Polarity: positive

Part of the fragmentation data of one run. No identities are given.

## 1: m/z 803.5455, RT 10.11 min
|m/z|Abundance|
|-----|-----|
|803.552|100|
|754.852|24|
|799.528|20|
|799.872|16|
|799.194|12|
|311.109|10|
|706.158|9|
|191.070|9|
|562.369|9|
|236.148|8|

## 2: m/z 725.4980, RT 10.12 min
|m/z|Abundance|
|-----|-----|
|725.499|100|
|685.436|63|
|686.437|24|
|721.486|18|
|706.150|13|
|706.493|12|
|175.133|12|
|722.168|11|
|722.224|9|
|723.511|9|

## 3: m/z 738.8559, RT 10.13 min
|m/z|Abundance|
|-----|-----|
|736.496|100|
|738.856|95|
|735.835|85|
|175.133|75|
|157.124|62|
|735.499|60|
|117.089|56|
|233.177|54|
|186.125|53|
|736.995|49|

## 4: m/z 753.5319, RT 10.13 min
|m/z|Abundance|
|-----|-----|
|750.170|100|
|749.846|56|
|753.522|47|
|750.509|47|
|737.497|43|
|749.493|43|
|751.529|42|
|750.849|39|
|447.293|38|
|108.083|37|

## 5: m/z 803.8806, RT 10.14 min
|m/z|Abundance|
|-----|-----|
|803.880|100|
|802.231|13|
|175.131|10|
|801.889|9|
|754.845|6|
|801.217|6|
|755.516|6|
|564.902|5|
|173.077|4|
|755.855|4|

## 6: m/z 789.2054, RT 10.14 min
|m/z|Abundance|
|-----|-----|
|789.212|100|
|787.545|18|
|785.553|13|
|784.867|11|
|787.215|10|
|741.169|8|
|740.505|8|
|173.117|7|
|331.232|7|
|437.798|6|

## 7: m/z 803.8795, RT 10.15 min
|m/z|Abundance|
|-----|-----|
|803.880|100|
|802.226|12|
|801.897|8|
|99.078|7|
|175.132|6|
|372.226|5|
|749.511|5|
|800.225|5|
|800.581|5|
|407.263|5|

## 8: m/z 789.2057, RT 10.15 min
|m/z|Abundance|
|-----|-----|
|789.202|100|
|117.090|7|
|740.174|7|
|764.854|6|
|740.513|5|
|784.853|4|
|99.079|4|
|285.208|4|
|344.899|4|
|787.529|4|

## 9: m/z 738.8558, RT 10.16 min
|m/z|Abundance|
|-----|-----|
|738.861|100|
|735.501|67|
|735.838|38|
|735.174|37|
|489.324|35|
|166.124|32|
|175.128|31|
|736.200|29|
|736.745|29|
|433.267|26|

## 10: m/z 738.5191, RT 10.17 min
|m/z|Abundance|
|-----|-----|
|735.831|100|
|738.511|94|
|736.740|53|
|736.172|50|
|735.485|47|
|166.124|42|
|233.170|37|
|445.282|30|
|389.249|28|
|117.090|27|

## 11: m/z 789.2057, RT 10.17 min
|m/z|Abundance|
|-----|-----|
|789.208|100|
|787.562|7|
|785.542|6|
|786.561|5|
|751.498|4|
|785.867|4|
|215.144|4|
|313.202|4|
|561.361|4|
|741.178|4|

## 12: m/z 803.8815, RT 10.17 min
|m/z|Abundance|
|-----|-----|
|803.880|100|
|802.241|7|
|801.909|6|
|754.855|5|
|597.390|4|
|740.516|4|
|117.089|4|
|695.012|4|
|409.240|3|
|452.775|3|

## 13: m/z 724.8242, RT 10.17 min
|m/z|Abundance|
|-----|-----|
|724.822|100|
|685.441|31|
|721.492|20|
|686.435|12|
|721.145|11|
|721.832|10|
|706.154|9|
|379.242|9|
|621.418|8|
|159.120|8|

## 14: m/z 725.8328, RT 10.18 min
|m/z|Abundance|
|-----|-----|
|725.832|100|
|685.436|8|
|686.459|5|
|723.504|4|
|724.179|4|
|723.844|3|
|706.157|3|
|115.074|3|
|267.178|3|
|175.132|3|

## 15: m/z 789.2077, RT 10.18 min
|m/z|Abundance|
|-----|-----|
|789.206|100|
|787.555|8|
|662.472|6|
|781.108|6|
|787.221|6|
|435.296|6|
|451.319|6|
|740.513|6|
|215.136|5|
|787.044|5|

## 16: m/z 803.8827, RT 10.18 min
|m/z|Abundance|
|-----|-----|
|803.884|100|
|802.236|11|
|801.898|7|
|108.083|5|
|755.191|4|
|338.250|4|
|769.579|4|
|317.907|4|
|801.544|4|
|255.148|3|

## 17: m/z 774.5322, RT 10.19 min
|m/z|Abundance|
|-----|-----|
|774.533|100|
|770.523|18|
|755.512|12|
|233.179|12|
|770.183|11|
|374.251|9|
|771.167|8|
|495.338|8|
|755.862|8|
|770.864|7|

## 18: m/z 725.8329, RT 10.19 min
|m/z|Abundance|
|-----|-----|
|725.830|100|
|685.434|8|
|686.430|6|
|175.130|5|
|724.171|4|
|117.090|4|
|723.844|4|
|267.172|3|
|723.481|3|
|137.106|3|

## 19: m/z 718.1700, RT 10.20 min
|m/z|Abundance|
|-----|-----|
|715.811|100|
|715.480|41|
|716.147|37|
|117.090|36|
|409.265|35|
|247.823|32|
|291.214|27|
|467.327|24|
|247.161|23|
|175.134|23|

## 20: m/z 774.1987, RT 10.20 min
|m/z|Abundance|
|-----|-----|
|774.192|100|
|770.192|22|
|770.526|11|
|770.863|10|
|769.849|10|
|770.329|9|
|117.089|9|
|750.169|7|
|383.262|6|
|754.845|6|

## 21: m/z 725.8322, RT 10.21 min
|m/z|Abundance|
|-----|-----|
|725.831|100|
|685.433|7|
|686.444|5|
|305.874|3|
|175.132|3|
|215.145|3|
|233.173|3|
|724.179|2|
|554.375|2|
|723.836|2|

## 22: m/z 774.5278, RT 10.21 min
|m/z|Abundance|
|-----|-----|
|774.532|100|
|770.525|15|
|772.540|14|
|770.851|8|
|389.250|8|
|115.073|8|
|772.174|7|
|755.168|6|
|772.380|6|
|772.865|6|

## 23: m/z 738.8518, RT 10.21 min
|m/z|Abundance|
|-----|-----|
|738.859|100|
|735.493|81|
|99.080|65|
|438.295|60|
|725.500|59|
|583.403|57|
|467.301|48|
|736.155|48|
|489.330|46|
|665.442|46|

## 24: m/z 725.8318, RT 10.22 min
|m/z|Abundance|
|-----|-----|
|725.832|100|
|724.177|4|
|685.432|4|
|723.842|3|
|101.094|3|
|621.418|2|
|686.446|2|
|117.091|2|
|344.897|2|
|447.292|2|

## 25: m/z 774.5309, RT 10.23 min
|m/z|Abundance|
|-----|-----|
|774.531|100|
|770.535|7|
|772.544|7|
|755.514|6|
|725.828|6|
|259.171|5|
|460.300|5|
|770.599|4|
|754.847|4|
|725.500|4|

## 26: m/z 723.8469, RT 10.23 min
|m/z|Abundance|
|-----|-----|
|685.432|100|
|721.499|73|
|721.162|65|
|117.089|60|
|686.434|60|
|496.336|45|
|447.296|42|
|721.826|41|
|722.249|39|
|409.263|37|

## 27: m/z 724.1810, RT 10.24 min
|m/z|Abundance|
|-----|-----|
|724.176|100|
|685.441|98|
|721.492|92|
|721.152|80|
|720.818|67|
|175.134|58|
|233.172|48|
|157.124|44|
|686.442|44|
|273.171|41|

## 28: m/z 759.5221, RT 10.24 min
|m/z|Abundance|
|-----|-----|
|755.516|100|
|759.523|70|
|755.853|62|
|740.506|25|
|101.067|23|
|740.174|20|
|756.039|20|
|740.838|19|
|756.185|18|
|117.089|16|

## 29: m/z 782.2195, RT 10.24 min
|m/z|Abundance|
|-----|-----|
|725.825|100|
|725.499|85|
|726.157|61|
|726.509|39|
|779.849|38|
|778.859|35|
|780.192|35|
|117.089|30|
|778.521|29|
|409.265|21|

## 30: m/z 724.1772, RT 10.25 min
|m/z|Abundance|
|-----|-----|
|685.432|100|
|721.489|63|
|686.448|62|
|87.043|56|
|720.819|56|
|166.128|49|
|724.182|47|
|467.805|42|
|679.446|41|
|563.376|40|
